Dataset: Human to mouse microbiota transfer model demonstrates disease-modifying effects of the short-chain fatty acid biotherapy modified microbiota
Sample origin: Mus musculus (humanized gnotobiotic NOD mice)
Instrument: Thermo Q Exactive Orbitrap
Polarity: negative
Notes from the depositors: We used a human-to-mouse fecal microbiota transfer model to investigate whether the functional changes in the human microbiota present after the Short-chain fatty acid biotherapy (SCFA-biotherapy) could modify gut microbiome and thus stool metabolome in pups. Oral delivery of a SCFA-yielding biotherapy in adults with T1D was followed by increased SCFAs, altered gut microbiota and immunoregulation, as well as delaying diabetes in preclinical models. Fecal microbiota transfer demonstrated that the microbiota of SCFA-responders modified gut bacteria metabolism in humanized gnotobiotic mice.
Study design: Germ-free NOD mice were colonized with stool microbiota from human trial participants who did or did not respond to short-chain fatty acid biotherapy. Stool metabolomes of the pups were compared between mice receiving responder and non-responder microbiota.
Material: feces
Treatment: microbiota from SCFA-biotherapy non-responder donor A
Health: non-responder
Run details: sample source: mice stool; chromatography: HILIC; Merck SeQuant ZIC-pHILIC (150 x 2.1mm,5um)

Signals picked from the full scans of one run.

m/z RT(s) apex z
209.0124 740 4.8e5 -
453.1726 740 4.0e5 -
205.0827 740 3.9e5 -
309.0612 740 3.5e5 -
368.0981 740 3.3e5 -
243.0177 740 2.6e5 -
290.0543 741 5.0e5 -
383.0247 741 4.4e5 -
134.0472 741 3.0e5 -
210.0772 742 7.3e5 -
385.0236 742 4.1e5 -
273.1454 742 2.6e5 -
312.0700 743 2.1e6 -
122.0854 743 1.7e6 -
381.0280 743 8.9e5 -
272.1246 743 7.1e5 -
316.0413 743 3.3e5 -
355.1628 743 2.9e5 -
415.1703 743 2.5e5 -
403.0083 743 2.5e5 -
233.1029 744 9.7e5 -
400.8674 744 6.7e5 -
222.9148 744 5.0e5 -
511.1767 744 4.1e5 -
294.0593 744 3.6e5 -
376.1607 744 3.1e5 -
343.1027 744 2.8e5 -
372.1295 744 2.5e5 -
211.0611 744 2.5e5 -
250.9396 744 2.5e5 -
216.0988 745 2.1e6 -
294.9034 745 1.8e6 -
320.0986 745 1.7e6 -
187.1086 745 9.2e5 -
150.0170 745 7.3e5 -
334.0516 745 7.1e5 -
152.9862 745 5.4e5 -
315.1198 745 5.1e5 -
304.0413 745 4.5e5 -
372.2237 745 3.8e5 -
306.0210 745 3.1e5 -
428.1411 745 2.3e5 -
128.0349 745 2.2e6 -
334.8961 745 1.1e6 -
321.0820 745 5.3e5 -
208.0611 745 4.7e5 -
352.0642 745 2.7e5 -
353.0865 745 2.4e5 -
140.9781 746 2.5e6 -
282.0594 746 7.6e5 -
264.0601 746 7.2e5 -
89.0240 746 6.6e5 -
290.1221 746 6.0e5 -
417.1298 746 5.4e5 -
507.1935 746 2.9e5 -
290.0340 746 2.5e5 -
344.0814 746 2.4e5 -
244.0203 747 7.7e5 -
387.1398 747 6.7e5 -
272.9216 747 6.3e5 -
396.0518 747 4.3e5 -
238.1084 747 3.3e5 -
345.2141 747 2.8e5 -
290.0446 747 2.8e5 -
614.1919 747 2.8e5 -
581.1818 747 2.7e5 -
240.0505 747 2.4e5 -
382.1371 747 2.4e5 -
262.0303 747 2.4e5 -
202.0356 748 8.5e5 -
150.0421 748 5.5e5 -
242.0525 748 3.2e5 -
282.2519 748 2.6e5 -
278.0880 749 1.4e6 -
242.0667 749 8.5e5 -
313.0736 749 2.8e5 -
335.0557 749 2.5e5 -
271.0938 749 2.4e5 -
216.0876 750 1.1e6 -
222.0078 750 4.7e5 -
227.0667 750 4.0e5 -
124.0015 750 3.8e5 -
189.9427 750 3.5e5 -
217.0356 750 3.5e5 -
483.1826 750 3.1e5 -
174.0847 750 3.0e5 -
200.9840 750 2.9e5 -
361.1259 751 1.3e6 -
312.9144 751 6.2e5 -
185.0124 751 4.4e5 -
256.1190 751 3.7e5 -
192.9811 751 3.2e5 -
229.0185 752 2.6e6 -
200.0676 752 2.0e6 -
180.0777 752 1.8e6 -
136.0879 752 1.1e6 -
228.0989 752 9.8e5 -
203.9969 752 6.9e5 -
144.1029 752 6.6e5 -
202.0600 752 5.7e5 -
